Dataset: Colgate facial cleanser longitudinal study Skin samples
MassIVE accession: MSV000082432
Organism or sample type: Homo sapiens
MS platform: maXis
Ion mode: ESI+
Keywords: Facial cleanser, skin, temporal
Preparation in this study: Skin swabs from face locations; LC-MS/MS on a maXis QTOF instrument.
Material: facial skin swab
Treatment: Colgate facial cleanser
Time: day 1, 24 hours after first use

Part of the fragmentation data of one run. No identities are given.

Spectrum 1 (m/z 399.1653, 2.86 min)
103.0358 <128>
119.0510 <112>
130.1561 <104>
149.0484 <135>
166.0611 <135>
173.0920 <75>
175.0798 <139>
181.0466 <156>
183.1535 <85>
186.0647 <110>
187.0601 <118>
207.0937 <79>
208.1105 <83>
213.1684 <135>
220.1043 <102>
233.1161 <141>
250.1511 <100>
251.1307 <999>
252.1317 <396>
254.1006 <100>
265.0804 <97>
267.1629 <83>
269.1519 <87>
270.1797 <99>
277.1406 <112>
280.0815 <112>
282.1776 <124>
298.1789 <70>
301.2253 <126>
307.0957 <93>
331.2098 <77>
345.1572 <108>
361.2093 <149>
366.9144 <79>
397.1745 <79>
397.2195 <83>

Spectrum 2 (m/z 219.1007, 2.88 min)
158.0789 <248>
159.0802 <88>
173.0425 <84>
174.0685 <170>
186.0714 <109>
188.0824 <251>
189.0875 <84>
190.0971 <65>
191.0739 <129>
202.1048 <120>
219.0986 <999>

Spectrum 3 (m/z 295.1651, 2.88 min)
79.0610 <60>
89.0576 <97>
95.0790 <33>
115.0375 <43>
125.0563 <39>
127.1074 <27>
133.0648 <21>
134.0509 <15>
138.0923 <46>
139.0516 <162>
140.0490 <45>
145.0511 <44>
151.0447 <43>
162.0965 <25>
165.1270 <54>
167.0666 <34>
167.1384 <23>
175.9851 <33>
187.1099 <48>
196.0934 <22>
209.1134 <57>
211.0572 <42>
220.1761 <16>
231.0958 <65>
234.1197 <26>
235.0719 <46>
237.0899 <77>
241.0879 <25>
253.0943 <32>
253.1226 <43>
262.9952 <43>
271.0331 <35>
277.1822 <36>
279.1265 <47>
293.1277 <25>
295.1633 <999>

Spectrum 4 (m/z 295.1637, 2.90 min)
89.0618 <82>
99.0427 <83>
105.0683 <70>
115.0374 <95>
116.0604 <96>
121.0381 <94>
133.1041 <94>
151.1511 <97>
159.0800 <78>
165.0629 <82>
173.1340 <62>
181.0871 <91>
205.1924 <101>
207.1429 <68>
208.0843 <67>
211.0725 <59>
214.1695 <61>
221.1351 <73>
231.0774 <61>
234.1927 <78>
235.0700 <63>
236.0797 <95>
237.0880 <83>
243.1048 <58>
251.1089 <70>
254.0069 <62>
257.1117 <77>
259.1046 <83>
277.1154 <116>
277.1524 <65>
279.1573 <75>
282.1398 <66>
293.1267 <72>
293.1745 <81>
293.2080 <58>
295.1611 <999>

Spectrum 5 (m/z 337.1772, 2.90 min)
133.0846 <69>
139.0446 <198>
166.0862 <77>
177.0628 <54>
182.0815 <135>
191.0640 <114>
197.0897 <86>
226.1326 <27>
227.1257 <71>
232.0941 <82>
237.0939 <62>
248.1645 <82>
255.0951 <35>
256.1762 <72>
259.0854 <130>
259.1401 <103>
260.9784 <98>
274.1020 <59>
277.1306 <98>
277.1583 <114>
278.1787 <57>
283.1739 <71>
293.1609 <86>
295.1986 <81>
317.1578 <62>
318.1427 <133>
319.1196 <81>
319.1698 <155>
320.1630 <49>
321.1656 <69>
335.1353 <25>
335.1885 <101>
337.1769 <999>

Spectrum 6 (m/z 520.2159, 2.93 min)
128.0707 <127>
151.0422 <152>
163.0371 <127>
167.0708 <129>
181.0526 <246>
191.1067 <148>
193.0917 <121>
199.0591 <116>
229.0888 <125>
232.1036 <118>
233.1061 <110>
243.1205 <159>
247.1718 <135>
267.1555 <425>
275.1251 <368>
277.1459 <163>
278.1470 <116>
281.2111 <114>
285.0828 <138>
293.1363 <665>
293.1917 <165>
294.1395 <159>
303.0872 <127>
308.1405 <110>
309.1544 <155>
317.1679 <178>
361.1759 <182>
368.1822 <165>
409.1556 <195>
427.1761 <227>
445.1815 <999>
446.1891 <243>
469.2021 <114>
507.5284 <193>
517.2363 <252>
518.2227 <138>

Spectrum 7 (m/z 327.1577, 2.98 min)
125.1017 <194>
128.0700 <127>
133.0863 <186>
137.0582 <302>
149.0639 <253>
151.0756 <374>
155.1071 <164>
160.1183 <180>
163.0728 <501>
168.1374 <159>
170.0849 <170>
177.1083 <175>
186.1086 <137>
201.0638 <232>
203.1434 <183>
221.1457 <218>
227.1663 <140>
228.1352 <132>
229.0754 <162>
235.0945 <156>
243.0800 <140>
247.1343 <137>
247.1732 <129>
266.0935 <145>
266.1554 <143>
267.0987 <129>
267.2689 <178>
272.1434 <167>
286.3006 <156>
291.1611 <135>
291.1951 <135>
295.1272 <643>
296.0985 <283>
309.1628 <135>
325.1781 <477>
327.1548 <999>

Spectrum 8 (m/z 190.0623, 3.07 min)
83.0861 <115>
95.0833 <80>
111.0793 <70>
125.0953 <233>
132.0907 <99>
133.0095 <107>
133.1060 <107>
143.0477 <87>
155.0721 <73>
171.1001 <744>
172.0965 <67>
172.1195 <112>
190.0632 <999>

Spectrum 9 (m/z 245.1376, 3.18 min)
124.0886 <154>
163.1049 <158>
173.0912 <230>
181.1158 <60>
191.1038 <113>
209.0894 <170>
209.1141 <280>
210.1397 <145>
227.1273 <999>
228.1406 <312>
229.1572 <129>

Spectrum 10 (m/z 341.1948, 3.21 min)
97.0635 <84>
105.0372 <65>
107.0825 <139>
123.0729 <94>
127.0372 <84>
133.0709 <101>
139.0805 <97>
143.1154 <96>
153.1191 <84>
161.0512 <94>
163.0749 <179>
167.0498 <89>
181.0486 <999>
182.0533 <107>
189.1549 <67>
205.0925 <112>
214.1477 <94>
225.1238 <85>
234.1839 <101>
241.1062 <84>
249.1886 <99>
251.1588 <85>
253.0721 <80>
259.2437 <89>
263.1107 <89>
267.1527 <74>
275.0984 <77>
283.0873 <96>
288.1698 <67>
295.0917 <59>
319.1057 <101>
322.1813 <65>
323.1943 <72>
325.0896 <263>
339.1463 <92>
339.1891 <221>

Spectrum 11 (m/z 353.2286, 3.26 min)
99.0475 <44>
113.0919 <32>
143.0844 <38>
149.0934 <46>
151.0835 <40>
160.9924 <45>
185.0503 <8>
191.1184 <39>
192.0674 <37>
207.0795 <25>
221.0804 <55>
233.1485 <42>
239.1127 <33>
251.1165 <29>
267.0505 <16>
267.1584 <20>
267.1853 <35>
272.0200 <24>
277.1415 <36>
285.0686 <34>
303.0598 <14>
305.1323 <58>
313.1444 <32>
317.1812 <43>
333.2015 <34>
334.1633 <42>
334.1927 <18>
335.1811 <23>
335.2156 <41>
351.1717 <61>
351.2165 <101>
353.2257 <999>

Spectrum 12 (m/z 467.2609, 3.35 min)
99.0414 <147>
121.0386 <142>
125.0678 <140>
132.0907 <158>
161.0607 <149>
161.0981 <182>
163.0754 <140>
173.0788 <175>
183.1012 <265>
184.1020 <119>
190.9920 <130>
209.1134 <142>
227.1563 <128>
233.0897 <119>
237.1147 <123>
239.0863 <119>
251.1185 <144>
252.1537 <126>
263.1646 <116>
267.1289 <128>
269.0944 <114>
286.0729 <151>
294.1796 <123>
315.0852 <130>
335.0330 <156>
367.1408 <137>
404.2149 <135>
429.2330 <254>
432.1979 <114>
447.2256 <119>
449.2627 <235>
451.2802 <179>
453.1671 <170>
465.1750 <142>
465.2510 <873>
467.2571 <999>

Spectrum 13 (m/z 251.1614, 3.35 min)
97.0691 <48>
105.0692 <39>
107.0889 <55>
159.1116 <46>
165.0974 <61>
175.1474 <36>
220.0644 <36>
233.2217 <82>
251.1608 <999>

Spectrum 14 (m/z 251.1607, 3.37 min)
85.0612 <123>
145.1092 <123>
159.1188 <95>
163.1109 <98>
211.0875 <26>
215.1541 <106>
219.0994 <36>
233.1213 <90>
235.1320 <77>
251.1636 <999>

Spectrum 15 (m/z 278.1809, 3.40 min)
99.0454 <227>
120.0830 <148>
125.0595 <154>
151.0375 <127>
159.1161 <70>
162.0850 <151>
177.0937 <124>
179.1395 <136>
183.0954 <76>
192.0772 <151>
197.1479 <179>
199.0783 <121>
201.0544 <188>
203.0239 <121>
215.1407 <54>
225.0886 <206>
225.8335 <42>
232.1671 <999>
237.0948 <115>
241.1431 <94>
241.1954 <191>
262.1880 <176>

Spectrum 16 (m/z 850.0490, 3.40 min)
163.0745 <45>
165.9369 <49>
169.0881 <53>
176.1035 <51>
225.1203 <44>
233.0653 <52>
253.0717 <55>
254.9669 <50>
263.9571 <61>
272.1046 <59>
289.1588 <49>
296.0094 <50>
319.1964 <44>
339.9416 <82>
342.9198 <46>
359.9461 <44>
370.9823 <49>
389.9942 <52>
397.1296 <75>
397.1804 <50>
411.2032 <63>
437.2551 <51>
438.1110 <47>
442.0043 <45>
479.2205 <52>
507.2181 <52>
507.2518 <49>
523.9434 <65>
543.9557 <56>
567.1752 <44>
671.2289 <44>
675.9841 <248>
676.9883 <46>
807.9983 <999>
809.0002 <219>
850.0428 <430>

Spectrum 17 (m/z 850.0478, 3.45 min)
159.1293 <35>
173.1341 <48>
181.0425 <50>
184.0824 <55>
225.1301 <36>
228.9419 <45>
245.9371 <85>
246.9281 <44>
298.9190 <40>
299.9273 <45>
305.1203 <53>
319.9420 <45>
320.9290 <60>
337.9385 <39>
360.2018 <37>
360.9226 <35>
364.1512 <45>
374.1437 <45>
398.2245 <35>
410.1860 <40>
431.9497 <37>
441.1649 <37>
451.2490 <48>
482.1686 <39>
489.2489 <45>
543.9604 <42>
552.0306 <47>
563.9691 <44>
607.3195 <43>
633.1780 <37>
655.9822 <44>
675.9810 <127>
808.0027 <999>
809.0057 <124>
810.0094 <84>
850.0458 <340>

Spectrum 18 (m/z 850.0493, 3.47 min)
127.0764 <55>
131.0840 <37>
159.0737 <37>
184.0699 <39>
207.1117 <45>
227.9211 <40>
230.1097 <32>
236.9495 <39>
241.0796 <34>
243.1187 <31>
245.9312 <55>
252.1295 <32>
279.1045 <34>
319.9337 <79>
346.1135 <35>
358.1042 <41>
411.9342 <56>
438.2730 <32>
451.9511 <63>
452.9376 <34>
471.9809 <37>
510.3076 <37>
527.1937 <32>
543.9613 <65>
544.9666 <36>
584.9990 <34>
635.9637 <44>
655.9679 <39>
675.9810 <261>
693.9824 <34>
695.4343 <32>
778.9610 <32>
790.0016 <34>
807.9984 <999>
809.0109 <90>
850.0452 <392>

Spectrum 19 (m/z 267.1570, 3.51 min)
162.0977 <85>
179.1081 <132>
181.0491 <79>
181.1165 <67>
183.1347 <52>
189.1424 <107>
193.1604 <103>
203.1479 <85>
218.0984 <74>
231.1400 <61>
232.1647 <55>
233.2292 <21>
249.1393 <82>
264.1022 <98>
265.1505 <65>
267.1539 <999>

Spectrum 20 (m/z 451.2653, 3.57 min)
109.0314 <59>
119.0836 <50>
131.0454 <51>
139.0527 <97>
155.0668 <51>
166.0902 <48>
177.0998 <54>
183.1067 <62>
203.0710 <73>
204.1046 <53>
219.0764 <50>
225.0649 <66>
225.1809 <51>
249.1402 <47>
251.1403 <62>
251.1973 <62>
267.0846 <57>
267.1559 <76>
276.0727 <82>
280.1643 <53>
303.0859 <147>
305.1705 <57>
307.1927 <59>
333.1927 <105>
347.2097 <51>
351.2187 <77>
353.1875 <97>
405.1925 <53>
406.1944 <84>
413.2847 <52>
432.2425 <48>
433.2646 <128>
435.2244 <124>
449.2052 <143>
449.2612 <227>
451.2681 <999>

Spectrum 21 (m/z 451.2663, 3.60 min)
93.0675 <52>
143.1047 <97>
147.0816 <55>
162.1054 <113>
167.0638 <68>
184.0728 <99>
187.0968 <62>
229.0604 <53>
229.1333 <61>
236.1578 <51>
254.2109 <60>
255.1575 <77>
259.2030 <56>
267.1632 <62>
269.1296 <59>
279.1234 <58>
280.1269 <82>
281.1716 <68>
283.0813 <50>
301.1216 <55>
309.1604 <52>
317.1901 <48>
319.1430 <74>
353.0902 <50>
374.1402 <48>
405.1672 <53>
414.2950 <49>
433.0864 <63>
433.2635 <154>
434.2297 <61>
435.1937 <50>
435.2791 <77>
438.2815 <52>
449.2152 <257>
449.2464 <259>
451.2661 <999>

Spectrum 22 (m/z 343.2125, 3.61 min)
97.0639 <181>
110.9763 <160>
119.0835 <299>
130.9978 <188>
132.0546 <302>
132.1019 <238>
134.0644 <178>
147.0797 <146>
161.0914 <171>
162.0701 <206>
163.0756 <999>
177.0947 <124>
178.1204 <178>
179.0997 <181>
181.0535 <366>
181.1249 <341>
187.1465 <405>
199.1857 <274>
201.1451 <228>
209.1572 <252>
210.0336 <206>
219.1034 <192>
221.1206 <171>
225.1346 <167>
231.1324 <139>
231.1786 <188>
233.1472 <181>
243.0964 <174>
281.1743 <135>
297.1024 <139>
306.2131 <217>
315.1582 <128>
320.1734 <128>
325.1076 <149>
325.1416 <188>
325.2029 <320>

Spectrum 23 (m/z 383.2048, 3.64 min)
93.0324 <275>
95.0492 <219>
113.0978 <336>
123.0396 <373>
155.0884 <200>
163.1095 <200>
167.0731 <241>
177.1254 <196>
183.1047 <155>
204.0599 <305>
206.0878 <151>
207.1067 <226>
207.1402 <155>
228.1290 <219>
245.1322 <147>
261.1578 <192>
266.1680 <204>
275.0593 <155>
285.1114 <309>
290.2158 <151>
318.1234 <226>
323.1774 <192>
325.1124 <177>
326.1906 <211>
339.0887 <185>
349.2015 <181>
351.1267 <185>
363.1101 <185>
364.2491 <189>
365.1987 <211>
367.1626 <256>
367.1937 <189>
381.1432 <151>
381.1854 <856>
381.2178 <490>
383.2054 <999>

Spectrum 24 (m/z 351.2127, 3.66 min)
99.0488 <107>
101.0646 <57>
109.0955 <102>
119.0803 <61>
123.0797 <95>
139.0728 <89>
139.1112 <110>
160.1179 <85>
161.0180 <70>
183.0948 <98>
184.0032 <106>
187.1004 <79>
193.0774 <130>
194.1253 <77>
199.1496 <72>
205.1156 <98>
205.1516 <68>
217.1560 <85>
218.0380 <76>
221.0638 <126>
241.1935 <76>
249.1807 <62>
301.0902 <90>
302.2267 <89>
307.1066 <99>
314.0790 <72>
314.2106 <76>
319.1855 <74>
329.1673 <84>
331.1750 <65>
332.2032 <63>
333.1403 <70>
335.2221 <83>
349.1451 <63>
349.2001 <741>
351.2118 <999>

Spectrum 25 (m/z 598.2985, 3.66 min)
93.0491 <149>
138.0993 <133>
159.0893 <142>
166.0868 <142>
167.0742 <158>
173.0804 <178>
174.0611 <146>
175.1054 <151>
181.0537 <178>
184.0712 <999>
185.0775 <171>
188.1073 <135>
210.0852 <142>
211.0928 <277>
221.0752 <233>
231.1328 <167>
243.0679 <155>
283.1416 <144>
296.0944 <190>
301.0998 <153>
305.1384 <167>
307.1922 <146>
308.7022 <160>
313.0940 <258>
335.2034 <167>
339.1299 <133>
341.1451 <217>
342.1107 <151>
345.1394 <135>
369.2064 <128>
373.1654 <222>
393.1898 <144>
521.2581 <149>
579.2457 <160>
595.3152 <434>
598.3055 <878>

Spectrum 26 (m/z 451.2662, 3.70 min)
95.0824 <56>
103.0399 <75>
131.0456 <59>
133.0862 <103>
139.1098 <63>
143.1021 <92>
177.1073 <61>
185.1300 <61>
191.1007 <103>
197.1146 <62>
245.1517 <102>
246.1404 <87>
251.1221 <110>
252.1697 <68>
257.0492 <55>
263.1259 <59>
267.1576 <58>
270.0606 <80>
287.1494 <73>
291.1099 <72>
293.1294 <92>
295.1606 <72>
327.1137 <65>
333.2151 <95>
335.1472 <113>
335.1759 <67>
354.2102 <56>
375.1297 <60>
394.1813 <62>
394.2502 <63>
416.2462 <62>
431.2410 <64>
432.2860 <61>
449.2154 <211>
449.2489 <210>
451.2647 <999>

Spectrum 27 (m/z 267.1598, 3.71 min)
97.0621 <561>
107.0847 <999>
109.0638 <383>
109.1039 <438>
183.1006 <356>
194.8873 <109>
199.9728 <260>
204.1680 <185>
209.0720 <493>
221.0134 <342>
224.1628 <328>
226.1420 <109>
231.1713 <287>
245.1538 <520>
249.1491 <328>
249.1889 <376>
265.1939 <616>

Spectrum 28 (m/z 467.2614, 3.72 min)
95.0435 <134>
123.0439 <101>
123.0744 <116>
137.0955 <99>
171.0591 <105>
171.1171 <114>
186.0721 <141>
193.0873 <151>
201.1359 <108>
202.1104 <108>
209.0783 <145>
212.1529 <151>
221.1120 <168>
223.1327 <126>
241.1873 <105>
251.1637 <143>
255.8246 <101>
257.1187 <108>
257.1517 <105>
279.1260 <209>
279.1859 <128>
280.1423 <132>
287.1587 <110>
295.1486 <151>
301.0998 <120>
309.1423 <103>
327.1256 <132>
333.1734 <163>
388.2403 <114>
391.2052 <103>
391.2409 <101>
397.1726 <172>
407.2318 <174>
449.2425 <165>
465.2450 <840>
467.2628 <999>

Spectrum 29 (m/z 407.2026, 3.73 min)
85.0644 <123>
123.0435 <108>
123.0782 <112>
151.1137 <110>
155.0651 <108>
207.0650 <90>
211.1284 <110>
215.1438 <85>
219.0792 <142>
223.1270 <87>
227.1235 <92>
233.0897 <104>
237.0456 <135>
245.0432 <83>
263.1570 <89>
265.1360 <123>
266.1389 <142>
271.1195 <104>
278.1336 <108>
279.0658 <117>
287.2449 <85>
289.1435 <79>
297.1173 <127>
301.1218 <106>
302.0648 <158>
313.2149 <98>
323.1649 <89>
325.0229 <127>
344.1581 <90>
365.1357 <100>
387.2449 <129>
389.2326 <133>
391.1700 <83>
405.1901 <250>
405.2222 <185>
407.1990 <999>

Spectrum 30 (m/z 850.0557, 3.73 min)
125.0552 <53>
153.0686 <60>
159.0768 <63>
159.1152 <64>
175.1137 <72>
178.0571 <58>
185.9465 <58>
193.1254 <62>
206.1269 <64>
209.1290 <88>
221.1127 <72>
232.9175 <62>
235.1012 <61>
263.1585 <51>
273.0663 <54>
299.9348 <69>
303.0850 <101>
309.0763 <52>
353.1451 <79>
367.1351 <59>
376.2715 <65>
380.1130 <70>
383.1691 <56>
385.2582 <66>
391.2121 <64>
420.1524 <51>
436.2394 <92>
437.2616 <77>
467.2634 <62>
675.9708 <85>
696.0073 <72>
784.3981 <67>
807.9954 <999>
809.0012 <153>
835.4424 <59>
850.0439 <328>

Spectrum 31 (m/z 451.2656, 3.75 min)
95.0337 <55>
139.0582 <79>
185.0762 <54>
195.1025 <79>
209.0790 <54>
209.1222 <86>
209.1480 <69>
219.1423 <53>
226.0792 <93>
227.1288 <54>
245.1344 <53>
251.1365 <67>
251.1728 <81>
252.1298 <66>
277.0491 <68>
289.1748 <55>
294.1498 <66>
299.0950 <63>
312.0883 <56>
337.1601 <89>
341.0937 <58>
349.1823 <69>
378.1380 <61>
391.2075 <57>
395.2416 <63>
405.1320 <55>
413.2081 <67>
416.3112 <85>
417.2450 <62>
419.2488 <73>
431.2261 <92>
432.2209 <59>
433.3559 <70>
436.2505 <56>
449.2499 <404>
451.2621 <999>

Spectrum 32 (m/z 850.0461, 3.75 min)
167.0777 <58>
171.0715 <76>
175.1446 <58>
187.1146 <61>
190.1173 <73>
192.0663 <58>
197.0756 <61>
207.0620 <64>
224.9994 <61>
227.9241 <139>
229.1288 <63>
272.1000 <61>
283.1035 <58>
307.0901 <58>
309.1388 <63>
319.9270 <122>
322.0851 <63>
387.1378 <65>
391.1957 <61>
407.2114 <58>
411.9432 <82>
431.9527 <94>
437.2827 <75>
446.2429 <68>
524.2867 <58>
535.3107 <64>
563.9675 <150>
564.1604 <60>
607.2732 <70>
635.9476 <70>
675.9885 <166>
695.9762 <97>
808.0037 <999>
809.0029 <142>
810.0054 <99>
850.0463 <598>

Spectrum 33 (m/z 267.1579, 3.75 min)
98.9871 <481>
101.0575 <396>
134.0719 <445>
139.0483 <445>
165.1351 <317>
171.1168 <299>
183.1015 <225>
200.0910 <542>
205.0796 <512>
206.0906 <250>
224.1064 <286>
245.0416 <396>
248.1043 <201>
249.1051 <286>
249.1492 <999>
251.1630 <85>

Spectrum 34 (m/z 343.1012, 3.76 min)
93.0327 <173>
110.0676 <263>
127.0766 <129>
155.0741 <98>
159.0748 <134>
162.0726 <182>
163.0718 <497>
165.0916 <125>
167.1024 <89>
169.0705 <223>
173.0311 <107>
177.0908 <95>
181.0510 <999>
181.1179 <104>
184.0684 <123>
190.1266 <82>
191.1048 <134>
199.0620 <318>
202.1029 <91>
227.1629 <143>
237.1801 <125>
271.2113 <95>
277.0847 <145>
282.1769 <141>
287.2224 <98>
291.1901 <134>
293.2080 <91>
299.2303 <145>
309.2053 <145>
311.2167 <98>
323.1801 <179>
325.2015 <202>
341.1575 <102>
341.1860 <84>
341.2644 <127>
343.1036 <352>

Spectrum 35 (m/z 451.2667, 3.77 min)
95.0454 <80>
107.0945 <59>
125.0942 <87>
133.0633 <81>
139.0452 <75>
159.1207 <62>
167.0820 <106>
174.0807 <62>
175.1172 <81>
177.1114 <65>
182.1213 <73>
192.1078 <77>
206.1297 <72>
209.1174 <76>
211.1521 <59>
229.1442 <65>
231.1290 <68>
237.1070 <65>
241.0384 <75>
244.1254 <71>
245.1346 <81>
249.1150 <90>
251.1194 <61>
258.1599 <62>
267.0990 <61>
277.1411 <65>
299.0927 <113>
307.1655 <62>
315.2028 <59>
333.1733 <112>
393.1873 <58>
410.1304 <76>
431.2290 <73>
433.2569 <216>
449.2478 <378>
451.2664 <999>

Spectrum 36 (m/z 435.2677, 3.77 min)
148.1124 <114>
158.0721 <135>
167.0721 <272>
171.1116 <117>
173.0956 <160>
173.1156 <144>
183.0963 <185>
184.0706 <146>
194.1653 <160>
205.0815 <190>
205.1198 <174>
211.0821 <178>
213.1110 <215>
217.0898 <176>
225.1520 <133>
237.1097 <119>
241.1313 <135>
247.1359 <153>
251.1264 <114>
254.0956 <117>
293.2064 <123>
301.1639 <126>
323.2008 <114>
328.1886 <130>
329.2115 <210>
335.1546 <162>
336.2258 <151>
338.2014 <142>
341.0970 <162>
373.2102 <176>
401.1611 <119>
416.2662 <224>
418.2502 <144>
419.2328 <139>
433.2223 <386>
435.2734 <999>

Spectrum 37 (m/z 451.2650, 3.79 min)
122.0258 <63>
123.0778 <135>
163.1209 <60>
165.0498 <89>
173.1285 <64>
181.1023 <58>
185.0494 <99>
200.0947 <101>
205.1219 <55>
225.1708 <58>
231.1729 <75>
251.1287 <89>
254.1561 <72>
259.1522 <61>
261.1062 <60>
262.1475 <57>
263.1779 <62>
265.0897 <57>
277.1013 <56>
287.1529 <61>
290.1394 <61>
291.1574 <72>
303.2000 <56>
309.1234 <93>
310.1778 <61>
314.1471 <58>
335.1394 <90>
345.1084 <58>
351.2248 <72>
363.2180 <56>
392.2303 <57>
393.2092 <115>
431.0959 <74>
431.2495 <82>
449.2554 <372>
451.2702 <999>

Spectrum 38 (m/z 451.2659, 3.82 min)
105.0353 <51>
109.0892 <64>
109.1067 <70>
119.0865 <58>
123.0404 <57>
127.0748 <63>
173.0586 <47>
180.0811 <53>
181.0908 <70>
186.1488 <62>
192.1021 <76>
210.1704 <62>
223.1316 <63>
231.1288 <93>
233.0764 <74>
233.1364 <53>
236.0968 <59>
245.0811 <59>
251.1230 <200>
256.1148 <49>
261.1462 <51>
265.1142 <64>
267.0887 <47>
292.2147 <70>
294.1175 <54>
334.1714 <48>
335.1903 <62>
361.1069 <52>
375.1791 <69>
415.2518 <76>
431.2233 <115>
432.2561 <52>
433.2514 <81>
449.2034 <52>
449.2569 <232>
451.2646 <999>

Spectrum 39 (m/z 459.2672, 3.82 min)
106.0531 <177>
125.0926 <169>
127.0754 <212>
139.0379 <201>
140.1221 <255>
143.1027 <252>
165.0944 <158>
169.1157 <145>
175.0382 <210>
176.1117 <303>
195.1051 <148>
203.0639 <185>
225.1645 <148>
228.1585 <277>
243.1324 <247>
243.2108 <158>
247.1713 <172>
259.1420 <191>
283.1555 <169>
319.1181 <226>
343.2263 <166>
347.0769 <239>
380.2554 <164>
385.2401 <175>
399.2364 <212>
401.1480 <148>
403.2272 <142>
406.2357 <156>
416.2681 <626>
417.2721 <325>
426.2061 <207>
441.2566 <301>
442.2629 <161>
443.2285 <166>
457.2448 <491>
459.2729 <999>

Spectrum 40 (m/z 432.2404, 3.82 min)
99.0416 <846>
115.0397 <534>
147.0453 <412>
147.1138 <442>
153.0571 <610>
163.0395 <587>
167.0793 <618>
203.1417 <458>
203.1788 <473>
207.0978 <541>
211.1393 <374>
229.1080 <397>
232.0953 <374>
233.0817 <816>
234.1100 <503>
235.0950 <381>
240.1057 <488>
245.1430 <976>
255.1247 <564>
259.1999 <412>
261.1199 <397>
267.0844 <473>
303.2088 <480>
304.1269 <968>
315.1751 <381>
323.1033 <534>
325.1727 <450>
337.2025 <480>
356.1139 <404>
369.1750 <511>
388.2403 <442>
395.1686 <572>
396.2162 <420>
399.2001 <473>
413.8560 <435>
417.2554 <999>
